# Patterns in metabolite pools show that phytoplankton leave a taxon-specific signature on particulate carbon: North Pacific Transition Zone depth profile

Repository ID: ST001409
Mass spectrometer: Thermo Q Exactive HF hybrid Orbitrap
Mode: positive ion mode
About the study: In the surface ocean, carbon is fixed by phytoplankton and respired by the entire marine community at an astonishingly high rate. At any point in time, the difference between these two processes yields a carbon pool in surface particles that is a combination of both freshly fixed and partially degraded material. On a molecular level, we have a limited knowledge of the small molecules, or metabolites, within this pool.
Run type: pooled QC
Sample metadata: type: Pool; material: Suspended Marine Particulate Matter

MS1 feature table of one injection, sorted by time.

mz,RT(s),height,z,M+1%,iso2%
149.977,844,4.3e4,-,-,-
291.069,847,1.3e5,-,-,-
182.024,847,6.8e4,-,-,-
180.990,847,3.4e4,-,-,-
200.983,847,5.5e4,-,-,-
179.956,847,5.2e4,-,-,-
171.960,847,5.0e4,-,-,-
304.937,847,4.4e4,-,-,-
222.965,847,3.7e4,-,-,-
140.000,847,3.3e4,-,-,-
334.023,847,3.3e4,-,-,-
167.013,848,4.8e4,-,-,-
403.135,851,4.8e4,-,-,-
388.073,852,3.3e4,-,-,-
74.061,855,1.8e5,-,-,-
149.014,855,3.1e4,-,-,-
62.982,857,2.1e5,-,-,-
202.922,857,1.9e5,-,-,-
212.033,857,9.4e4,-,-,-
356.006,857,8.1e4,-,-,-
268.893,857,7.1e4,-,-,-
166.975,857,4.8e4,-,-,-
168.946,857,4.3e4,-,-,-
314.018,857,3.7e4,-,-,-
203.956,858,1.5e5,-,-,-
162.929,858,1.1e5,-,-,-
290.035,858,1.0e5,-,-,-
144.928,858,8.4e4,-,-,-
256.059,858,7.5e4,-,-,-
140.021,858,7.3e4,-,-,-
136.950,858,6.0e4,-,-,-
181.026,858,5.0e4,-,-,-
164.930,858,4.1e4,-,-,-
143.011,858,4.0e4,-,-,-
182.060,858,3.8e4,-,-,-
395.999,858,3.0e4,-,-,-
123.041,860,6.0e4,-,-,-
413.014,860,3.6e4,-,-,-
96.958,861,6.8e4,-,-,-
391.032,862,1.1e5,-,-,-
183.965,863,1.5e5,-,-,-
257.153,863,8.7e4,-,-,-
157.042,863,3.5e4,-,-,-
414.989,864,7.7e4,-,-,-
398.994,864,5.9e4,-,-,-
84.045,864,5.1e4,-,-,-
416.987,864,4.3e4,-,-,-
364.065,864,3.7e4,-,-,-
106.066,864,3.1e4,-,-,-
213.094,865,7.6e4,-,-,-
312.910,865,4.1e4,-,-,-
444.867,866,1.2e5,-,-,-
192.888,866,5.2e4,-,-,-
356.938,866,3.7e4,-,-,-
187.999,866,3.1e4,-,-,-
598.894,868,5.7e4,-,-,-
192.138,868,3.6e4,-,-,-
116.001,869,2.2e5,-,-,-
711.892,869,1.5e5,-,-,-
324.846,869,7.1e4,-,-,-
593.503,869,6.2e4,-,-,-
278.179,869,5.8e4,-,-,-
713.887,869,5.7e4,-,-,-
161.059,869,5.5e4,-,-,-
292.048,869,4.4e4,-,-,-
111.039,869,4.3e4,-,-,-
368.905,869,3.4e4,-,-,-
265.104,869,3.1e4,-,-,-
130.159,870,2.2e5,1,13,-
880.988,870,1.5e5,-,-,-
881.987,870,1.4e5,2,133,-
482.965,870,1.3e5,-,-,-
708.498,870,1.1e5,1,73,-
458.883,870,9.9e4,-,-,-
883.484,870,6.2e4,-,-,-
308.197,870,5.1e4,-,-,-
814.477,870,4.8e4,-,-,-
667.837,870,3.8e4,-,-,-
133.425,870,3.6e4,-,-,-
872.975,870,3.6e4,-,-,-
333.969,870,2.3e5,-,-,-
292.942,870,2.2e5,-,-,-
137.984,870,2.1e5,-,-,-
823.491,870,2.0e5,1,73,23
178.123,870,2.0e5,-,-,-
825.988,870,1.8e5,1,80,-
765.994,870,1.6e5,1,73,-
651.001,870,1.2e5,1,46,-
482.000,870,1.2e5,-,-,-
456.885,870,9.9e4,-,-,-
232.999,870,8.6e4,-,-,-
692.968,870,7.5e4,-,-,-
177.054,870,7.1e4,-,-,-
665.838,870,5.4e4,-,-,-
252.022,870,5.0e4,-,-,-
134.034,870,4.6e4,-,-,-
827.946,870,4.4e4,-,-,-
409.931,870,3.3e4,-,-,-
199.169,870,3.0e4,-,-,-
596.898,871,1.8e5,-,-,-
231.994,871,8.6e4,-,-,-
347.985,871,5.9e4,-,-,-
367.952,871,5.2e4,-,-,-
483.900,871,5.1e4,-,-,-
366.009,871,5.0e4,-,-,-
241.003,871,5.0e4,-,-,-
191.164,871,3.3e4,-,-,-
407.936,872,1.6e5,-,-,-
576.976,872,8.3e4,-,-,-
462.978,873,1.4e5,-,-,-
367.971,873,1.2e5,-,-,-
826.885,873,5.0e4,-,-,-
132.633,873,3.9e4,-,-,-
122.097,874,3.5e4,-,-,-
82.066,875,3.4e4,-,-,-
366.909,876,2.0e5,-,-,-
251.991,876,1.2e5,-,-,-
367.007,876,6.2e4,-,-,-
882.984,876,5.7e4,-,-,-
252.013,876,5.2e4,-,-,-
599.955,876,4.4e4,-,-,-
407.042,876,3.2e4,-,-,-
179.010,877,6.3e4,-,-,-
597.959,878,1.1e5,-,-,-
804.980,878,4.1e4,-,-,-
594.501,878,3.7e4,-,-,-
91.030,878,3.1e4,-,-,-
294.938,878,3.0e4,-,-,-
579.970,880,3.5e4,-,-,-
712.954,882,9.0e4,-,-,-
122.547,882,5.7e4,-,-,-
227.533,883,3.9e4,-,-,-
326.844,884,3.1e4,-,-,-
153.066,886,3.0e4,-,-,-
147.931,887,4.5e4,-,-,-
223.116,887,3.0e4,-,-,-
223.977,888,1.4e5,-,-,-
236.985,888,3.2e4,-,-,-
101.108,889,5.1e4,-,-,-
279.019,889,3.9e4,-,-,-
227.530,890,3.2e4,-,-,-
442.869,892,1.2e5,-,-,-
261.997,892,3.1e4,-,-,-
251.985,893,4.0e4,-,-,-
180.102,893,3.6e4,-,-,-
170.583,894,4.9e4,-,-,-
235.951,895,4.4e4,-,-,-
136.076,895,3.0e4,-,-,-
322.848,896,4.4e4,-,-,-
99.056,898,2.0e5,-,-,-
73.077,899,4.1e4,-,-,-
105.954,905,1.2e5,-,-,-
213.094,905,5.6e4,-,-,-
150.113,905,3.0e4,-,-,-
147.978,908,4.9e4,-,-,-
149.931,909,4.1e4,-,-,-
356.938,910,3.7e4,-,-,-
284.295,910,3.4e4,-,-,-
354.940,917,7.5e4,-,-,-
255.085,924,3.5e4,-,-,-
165.009,929,4.4e4,-,-,-
189.160,932,2.2e5,-,-,-
400.244,932,1.6e5,-,-,-
239.139,932,1.3e5,-,-,-
145.979,932,1.1e5,-,-,-
399.912,932,6.7e4,-,-,-
414.989,932,6.4e4,-,-,-
199.181,932,5.3e4,-,-,-
365.207,932,5.1e4,-,-,-
400.992,932,3.5e4,-,-,-
222.149,932,3.2e4,-,-,-
172.153,932,3.0e4,-,-,-
398.994,933,5.6e4,-,-,-
312.910,933,4.5e4,-,-,-
194.887,933,4.2e4,-,-,-
74.072,934,4.0e4,-,-,-
213.094,937,6.9e4,-,-,-
75.056,938,9.7e4,-,-,-
84.045,938,3.7e4,-,-,-
236.916,939,7.6e4,-,-,-
172.133,940,5.5e4,-,-,-
155.082,941,3.0e4,-,-,-
84.045,945,3.7e4,-,-,-
113.035,945,3.1e4,-,-,-
712.953,947,8.4e4,-,-,-
133.097,949,3.6e4,-,-,-
384.221,950,3.1e4,-,-,-
827.947,954,4.8e4,-,-,-
84.045,954,4.2e4,-,-,-
401.248,954,3.4e4,-,-,-
167.123,955,1.2e5,2,27,-
397.912,955,6.4e4,-,-,-
279.169,955,5.2e4,-,-,-
270.279,958,3.4e4,-,-,-
84.045,959,3.6e4,-,-,-
213.094,965,6.4e4,-,-,-
353.207,965,3.3e4,-,-,-
134.071,965,3.2e4,-,-,-
179.129,967,3.5e4,-,-,-
599.955,967,3.0e4,-,-,-
